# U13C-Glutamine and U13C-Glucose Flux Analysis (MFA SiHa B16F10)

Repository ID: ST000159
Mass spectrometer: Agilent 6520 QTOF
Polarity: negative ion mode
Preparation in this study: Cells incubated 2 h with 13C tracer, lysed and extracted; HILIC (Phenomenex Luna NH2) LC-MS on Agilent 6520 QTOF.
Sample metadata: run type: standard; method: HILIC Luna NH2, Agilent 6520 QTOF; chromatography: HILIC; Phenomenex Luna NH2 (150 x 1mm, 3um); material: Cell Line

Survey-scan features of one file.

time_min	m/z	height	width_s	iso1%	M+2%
26.91	434.258	1.0e3	8	-	-
26.91	692.369	1.0e3	12	-	-
26.91	419.023	9.8e2	7	-	-
26.93	564.334	1.8e3	40	-	-
26.93	230.997	1.7e3	12	-	-
26.93	608.353	1.5e3	6	-	-
26.93	521.310	1.5e3	53	-	-
26.93	553.332	1.4e3	7	-	-
26.93	757.402	1.4e3	16	-	-
26.93	718.376	1.4e3	32	-	-
26.93	460.274	1.3e3	8	-	-
26.93	642.349	1.3e3	28	-	-
26.93	627.346	1.3e3	17	-	-
26.93	687.381	1.2e3	39	-	-
26.93	579.337	1.2e3	20	-	-
26.93	801.421	1.1e3	20	-	-
26.93	603.333	1.1e3	22	-	-
26.93	759.396	1.1e3	24	-	-
26.93	641.370	1.1e3	11	-	-
26.93	537.318	1.1e3	13	-	-
26.93	618.345	1.1e3	6	-	-
26.93	873.465	1.0e3	15	-	-
26.93	444.261	1.0e3	12	-	-
26.93	709.375	1.0e3	15	-	-
26.93	578.321	1.0e3	6	-	-
26.95	318.160	2.3e3	12	-	-
26.95	474.852	2.0e3	11	-	-
26.95	626.344	1.9e3	30	-	-
26.95	657.359	1.8e3	29	-	-
26.95	685.378	1.7e3	9	-	-
26.95	727.390	1.6e3	12	-	-
26.95	684.368	1.6e3	38	-	-
26.95	672.363	1.5e3	28	-	-
26.95	785.416	1.4e3	21	-	-
26.95	755.414	1.3e3	13	-	-
26.95	628.330	1.3e3	19	-	-
26.95	821.414	1.2e3	8	-	-
26.95	739.394	1.1e3	29	-	-
26.95	720.361	1.1e3	15	-	-
26.95	743.405	1.1e3	8	-	-
26.95	745.404	1.0e3	10	-	-
26.95	843.423	1.0e3	10	-	-
26.95	313.999	1.0e3	12	-	-
26.95	744.396	1.0e3	15	-	-
26.95	555.313	1.0e3	13	-	-
26.95	676.368	9.9e2	19	-	-
26.95	809.427	9.9e2	11	-	-
26.95	869.427	9.6e2	14	-	-
26.96	682.374	2.1e3	22	-	-
26.96	196.915	1.8e3	12	-	-
26.96	623.376	1.8e3	11	-	-
26.96	329.243	1.7e3	12	-	-
26.96	403.217	1.6e3	13	-	-
26.96	209.080	1.5e3	14	-	-
26.96	716.382	1.4e3	30	-	-
26.96	614.322	1.4e3	20	-	-
26.96	670.361	1.3e3	23	-	-
26.96	523.302	1.3e3	19	-	-
26.96	761.399	1.3e3	15	-	-
26.96	721.392	1.2e3	6	-	-
26.96	664.362	1.1e3	7	-	-
26.96	681.369	1.1e3	30	-	-
26.96	275.894	1.1e3	6	-	-
26.96	792.402	1.1e3	11	-	-
26.96	688.369	1.1e3	15	-	-
26.96	404.994	1.1e3	13	-	-
26.96	604.316	1.0e3	25	-	-
26.96	769.398	1.0e3	14	-	-
26.96	832.421	9.7e2	7	-	-
26.96	632.352	9.7e2	11	-	-
26.98	334.156	2.0e3	12	-	-
26.98	293.186	1.9e3	8	-	-
26.98	418.257	1.8e3	13	-	-
26.98	651.366	1.7e3	20	-	-
26.98	729.397	1.7e3	26	-	-
26.98	404.236	1.6e3	8	-	-
26.98	783.438	1.6e3	12	-	-
26.98	609.360	1.6e3	54	-	-
26.98	503.291	1.4e3	16	-	-
26.98	509.306	1.4e3	10	-	-
26.98	624.360	1.4e3	10	-	-
26.98	679.359	1.3e3	8	-	-
26.98	655.360	1.3e3	34	-	-
26.98	719.384	1.2e3	29	-	-
26.98	478.273	1.2e3	6	-	-
26.98	482.280	1.2e3	16	-	-
26.98	737.381	1.2e3	14	-	-
26.98	775.405	1.2e3	21	-	-
26.98	847.447	1.1e3	10	-	-
26.98	610.342	1.1e3	10	-	-
26.98	589.332	1.1e3	6	-	-
26.98	520.306	1.0e3	7	-	-
26.98	734.371	1.0e3	22	-	-
26.98	547.318	9.7e2	6	-	-
26.98	877.447	9.7e2	21	-	-
26.98	157.132	9.6e2	9	-	-
27.00	659.367	2.0e3	47	-	-
27.00	669.377	1.8e3	29	-	-
27.00	682.364	1.8e3	30	-	-
27.00	304.181	1.8e3	12	-	-
27.00	658.363	1.7e3	14	-	-
27.00	377.199	1.6e3	20	-	-
27.00	713.387	1.6e3	30	-	-
27.00	474.297	1.6e3	35	-	-
27.00	637.370	1.6e3	25	-	-
27.00	687.369	1.5e3	18	-	-
27.00	494.292	1.4e3	8	-	-
27.00	791.417	1.4e3	18	-	-
27.00	749.386	1.4e3	4	-	-
27.00	731.387	1.3e3	25	71	82
27.00	171.150	1.3e3	7	-	-
27.00	652.365	1.3e3	18	-	-
27.00	343.219	1.3e3	16	-	-
27.00	497.289	1.2e3	28	-	-
27.00	799.427	1.1e3	13	-	-
27.00	594.329	1.1e3	10	-	-
27.00	811.423	1.0e3	5	-	-
27.00	747.396	1.0e3	29	-	-
27.01	448.268	2.4e3	66	-	-
27.01	817.449	1.7e3	23	-	-
27.01	462.271	1.6e3	16	-	-
27.01	487.297	1.5e3	8	-	-
27.01	633.373	1.4e3	32	-	-
27.01	591.345	1.3e3	51	-	-
27.01	606.327	1.3e3	15	-	-
27.01	693.388	1.3e3	31	-	-
27.01	254.035	1.3e3	12	-	-
27.01	761.410	1.2e3	4	-	-
27.01	740.400	1.2e3	10	-	-
27.01	632.338	1.1e3	24	-	-
27.01	849.454	1.1e3	9	-	-
27.01	483.294	1.1e3	12	-	-
27.01	548.311	1.0e3	7	-	-
27.01	843.441	1.0e3	12	-	-
27.01	779.387	1.0e3	9	-	-
27.01	758.404	1.0e3	15	-	-
27.03	671.370	1.9e3	40	-	-
27.03	277.134	1.8e3	15	-	-
27.03	717.393	1.8e3	37	-	-
27.03	600.328	1.4e3	21	-	-
27.03	551.324	1.4e3	25	-	-
27.03	819.421	1.4e3	23	-	-
27.03	553.341	1.4e3	6	-	-
27.03	777.390	1.3e3	21	-	-
27.03	639.366	1.3e3	31	-	-
27.03	628.339	1.3e3	19	-	-
27.03	755.434	1.3e3	35	-	-
27.03	756.416	1.1e3	17	-	-
27.03	590.325	1.1e3	6	-	-
27.03	545.318	1.1e3	9	-	-
27.03	704.386	1.0e3	9	-	-
27.03	774.410	1.0e3	14	-	-
27.05	643.370	2.3e3	22	-	-
27.05	261.138	1.7e3	12	-	-
27.05	645.363	1.7e3	42	-	-
27.05	446.273	1.6e3	13	-	-
27.05	202.065	1.4e3	11	-	-
27.05	511.307	1.4e3	12	-	-
27.05	695.379	1.3e3	13	71	102
27.05	702.382	1.3e3	13	-	-
27.05	793.406	1.3e3	21	-	-
27.05	597.341	1.2e3	13	-	-
27.05	765.406	1.2e3	22	-	-
27.05	753.384	1.2e3	12	-	-
27.05	911.453	1.2e3	27	-	-
27.05	833.433	1.2e3	17	-	-
27.05	320.174	1.2e3	12	-	-
27.05	484.293	1.1e3	7	-	-
27.05	451.293	1.1e3	13	-	-
27.05	773.419	1.1e3	15	-	-
27.05	593.348	1.0e3	8	-	-
27.05	786.415	1.0e3	11	-	-
27.06	715.386	2.4e3	36	-	-
27.06	656.356	1.6e3	28	-	-
27.06	673.369	1.6e3	23	-	-
27.06	909.464	1.4e3	28	-	-
27.06	776.393	1.3e3	21	-	-
27.06	505.290	1.3e3	16	-	-
27.06	661.371	1.3e3	25	-	-
27.06	492.296	1.3e3	14	-	-
27.06	763.385	1.3e3	17	-	-
27.06	689.378	1.3e3	17	69	-
27.06	727.389	1.3e3	16	-	-
27.06	751.381	1.3e3	31	-	-
27.06	803.412	1.1e3	16	-	-
27.06	809.412	1.1e3	19	-	-
27.06	726.402	1.1e3	12	-	-
27.06	520.319	1.1e3	6	-	-
27.06	636.366	1.1e3	21	-	-
27.06	728.391	1.0e3	16	-	-
27.06	784.422	1.0e3	25	-	-
27.06	827.424	1.0e3	26	-	-
27.06	815.430	9.9e2	14	-	-
27.06	794.399	9.7e2	6	-	-
27.08	700.388	2.1e3	41	-	-
27.08	727.398	1.6e3	9	-	-
27.08	819.429	1.5e3	26	62	85
27.08	490.293	1.4e3	19	-	-
27.08	651.364	1.3e3	14	-	-
27.08	751.365	1.3e3	16	-	-
27.08	619.352	1.2e3	16	-	-
27.08	743.399	1.1e3	24	-	-
27.10	371.874	2.1e3	32	-	-
27.10	641.361	1.5e3	12	-	-
27.10	509.315	1.4e3	16	-	-
27.10	625.355	1.3e3	13	-	-
27.10	783.426	1.3e3	41	-	-
27.10	835.417	1.2e3	29	-	-
27.10	535.314	1.1e3	7	-	-
27.10	561.331	1.1e3	15	-	-
27.10	419.015	1.1e3	6	-	-
27.10	875.455	1.1e3	32	-	-
27.10	592.331	1.1e3	6	-	-
27.10	639.353	1.1e3	6	-	-
27.10	849.438	1.0e3	12	-	-
27.10	485.284	1.0e3	14	-	-
27.10	587.314	1.0e3	13	-	-
27.10	522.303	1.0e3	13	-	-
27.10	707.379	9.9e2	20	-	-
27.10	883.443	9.8e2	24	-	-
27.11	311.906	2.5e3	40	-	-
27.11	735.380	1.5e3	34	-	-
27.11	675.384	1.4e3	14	-	-
27.11	510.299	1.3e3	25	-	-
27.11	537.190	1.3e3	16	-	-
27.11	513.296	1.2e3	22	-	-
27.11	749.373	1.2e3	12	-	-
27.11	736.373	1.2e3	8	-	-
27.11	502.307	1.2e3	25	-	-
27.11	402.204	1.1e3	10	-	-
27.11	478.275	1.0e3	16	-	-
27.11	541.301	1.0e3	12	-	-
27.13	427.005	2.4e3	15	-	-
27.13	701.384	2.1e3	23	-	-
27.13	372.873	1.9e3	29	-	-
27.13	369.126	1.8e3	17	-	-
27.13	622.349	1.2e3	35	-	-
27.13	525.308	1.2e3	40	-	-
27.13	569.338	1.1e3	22	-	-
27.13	691.379	1.1e3	22	-	-
27.13	873.472	1.1e3	12	-	-
27.13	575.320	1.1e3	6	-	-
27.13	610.349	1.0e3	8	-	-
27.15	236.186	2.3e3	16	-	-
27.15	617.356	1.9e3	25	-	-
27.15	420.236	1.6e3	46	-	-
27.15	477.290	1.6e3	76	-	-
27.15	417.270	1.6e3	13	-	-
27.15	644.366	1.4e3	38	-	-
27.15	667.372	1.4e3	9	-	-
27.15	220.073	1.1e3	33	-	-
27.15	409.996	9.8e2	11	-	-
27.16	304.174	2.1e3	47	-	-
27.16	433.277	1.6e3	11	-	-
27.16	280.988	1.6e3	21	-	-
27.16	269.218	1.4e3	7	-	-
27.16	350.095	1.4e3	7	-	-
27.16	737.370	1.4e3	4	-	-
27.16	807.406	1.2e3	31	-	-
27.16	729.389	1.2e3	10	-	-
27.16	286.920	1.1e3	11	-	-
27.16	589.343	1.1e3	15	-	-
27.16	566.325	1.0e3	10	-	-
27.16	331.253	1.0e3	6	-	-
27.16	464.268	9.7e2	6	-	-
27.18	444.977	2.2e3	22	-	-
27.18	519.329	2.1e3	48	-	-
27.18	257.091	2.0e3	17	-	-
27.18	199.176	2.0e3	17	-	-
27.18	449.288	1.9e3	28	-	-
27.18	401.163	1.7e3	13	-	-
27.18	494.295	1.6e3	18	-	-
27.18	430.253	1.5e3	88	-	-
27.18	460.292	1.4e3	27	-	-
27.18	581.352	1.3e3	27	-	-
27.18	624.361	1.2e3	13	-	-
27.18	217.109	1.2e3	18	-	-
27.18	909.454	1.1e3	23	-	-
27.18	565.327	1.1e3	18	-	-
27.18	758.418	1.0e3	17	-	-
27.18	539.178	9.6e2	16	-	-
27.20	345.017	2.4e3	8	-	-
27.20	623.373	1.7e3	47	-	-
27.20	239.068	1.5e3	13	-	-
27.20	553.339	1.4e3	9	-	-
27.20	315.259	1.4e3	15	-	-
27.20	391.230	1.3e3	15	-	-
27.20	793.413	1.3e3	7	-	-
27.20	515.300	1.1e3	14	-	-
27.20	585.343	1.1e3	9	-	-
27.20	619.356	1.1e3	22	-	-
27.20	757.404	1.1e3	5	-	-
27.20	549.315	1.1e3	24	-	-
27.20	753.391	1.0e3	10	-	-
27.21	447.274	2.2e3	17	-	-
27.21	463.277	2.0e3	45	-	-
27.21	509.310	1.3e3	30	-	-
27.21	234.088	1.2e3	30	-	-
27.21	641.371	1.0e3	9	-	-
27.21	777.399	1.0e3	10	-	-
27.21	698.376	9.8e2	12	-	-
27.21	679.375	9.7e2	13	-	-
27.21	730.390	9.7e2	7	-	-
27.23	495.299	1.6e3	16	-	-
27.23	494.973	1.5e3	19	-	-
27.23	791.410	1.5e3	12	-	-
27.23	363.207	1.3e3	62	-	-
27.23	243.203	1.2e3	10	-	-
27.23	675.387	1.2e3	18	-	-
27.23	389.221	1.2e3	18	-	-
27.23	737.380	1.2e3	8	-	-
27.23	274.108	1.1e3	6	-	-
27.23	537.327	1.1e3	15	-	-
27.23	375.197	1.0e3	12	-	-
27.23	585.330	1.0e3	18	-	-
27.23	647.370	9.8e2	13	-	-
27.25	195.034	2.4e3	16	-	-
27.25	418.252	2.3e3	24	-	-
27.25	491.302	2.1e3	38	-	-
27.25	459.306	2.0e3	52	-	-
27.25	430.978	1.6e3	22	-	-
27.25	409.207	1.4e3	16	-	-
27.25	625.368	1.2e3	19	-	-
27.25	689.378	1.1e3	7	-	-
27.26	325.035	2.0e3	18	-	-
27.26	476.302	1.8e3	8	-	-
27.26	258.928	1.5e3	14	-	-
27.26	533.317	1.3e3	40	-	-
27.26	956.972	1.1e3	19	-	-
27.26	269.223	1.1e3	5	-	-
27.28	297.158	2.3e3	22	-	-
27.28	483.302	1.5e3	12	-	-
27.28	446.265	1.4e3	15	-	-
27.28	575.308	1.2e3	17	-	-
27.30	346.129	2.1e3	9	-	-
27.30	643.371	1.8e3	46	-	-
27.30	209.075	1.7e3	23	-	-
27.30	474.289	1.6e3	60	-	-
27.30	320.166	1.4e3	28	-	-
27.30	253.222	1.4e3	10	-	-
27.30	299.212	1.2e3	8	-	-
27.31	489.299	2.2e3	36	52	-
27.31	227.208	2.1e3	18	-	-
27.31	311.909	1.9e3	9	-	-
27.31	465.284	1.8e3	13	-	-
27.31	517.097	1.5e3	23	-	-
27.31	264.015	1.3e3	23	-	-
27.31	279.166	1.1e3	19	-	-
27.31	737.369	1.0e3	8	-	-
27.33	476.293	1.5e3	10	-	-
27.33	608.381	1.4e3	8	-	-
27.33	617.364	1.3e3	11	-	-
27.33	490.286	1.1e3	10	-	-
27.33	445.190	1.1e3	11	-	-
27.33	642.357	1.0e3	12	-	-
27.33	520.323	1.0e3	25	-	-
27.33	527.313	9.8e2	10	-	-
27.35	507.300	1.2e3	34	-	-
27.35	649.377	1.1e3	13	-	-
27.35	590.349	1.1e3	18	-	-
27.36	261.132	2.3e3	88	-	-
27.36	196.908	1.8e3	82	-	-
27.36	495.306	1.4e3	17	-	-
27.36	511.312	1.2e3	9	-	-
27.36	178.989	1.1e3	34	-	-
27.36	517.317	1.1e3	13	-	-
27.36	349.198	9.9e2	6	-	-
27.38	791.422	1.1e3	21	-	-
27.38	234.082	1.0e3	7	-	-
27.38	213.190	9.8e2	10	-	-
27.40	491.296	1.8e3	8	-	-
27.40	434.260	1.3e3	7	-	-
27.41	715.391	1.2e3	14	-	-
27.41	335.909	1.2e3	31	-	-
27.41	553.330	1.1e3	15	-	-
27.41	673.372	1.1e3	28	-	-
27.41	505.296	9.9e2	10	-	-
27.41	351.104	9.7e2	6	-	-
27.43	347.110	1.8e3	9	-	-
27.43	220.070	1.4e3	34	-	-
27.43	353.153	1.4e3	17	-	-
27.43	331.107	1.2e3	6	-	-
27.45	346.123	2.3e3	8	-	-
27.45	377.193	1.9e3	85	-	-
27.45	483.301	1.3e3	14	-	-
27.45	362.193	1.1e3	35	-	-
27.45	276.106	1.0e3	11	-	-
27.45	393.161	1.0e3	17	-	-
27.46	404.235	2.0e3	73	-	-
27.46	313.998	1.3e3	5	-	-
27.46	517.304	1.0e3	13	-	-
27.46	133.002	1.0e3	39	-	-
27.46	633.362	1.0e3	9	-	-
27.46	285.260	9.8e2	6	-	-
27.46	591.337	9.8e2	12	-	-
27.48	195.038	2.5e3	20	-	-
27.48	194.913	2.0e3	11	-	-
27.48	476.301	1.5e3	8	-	-
27.48	460.280	1.2e3	12	-	-
27.48	494.286	1.1e3	15	-	-
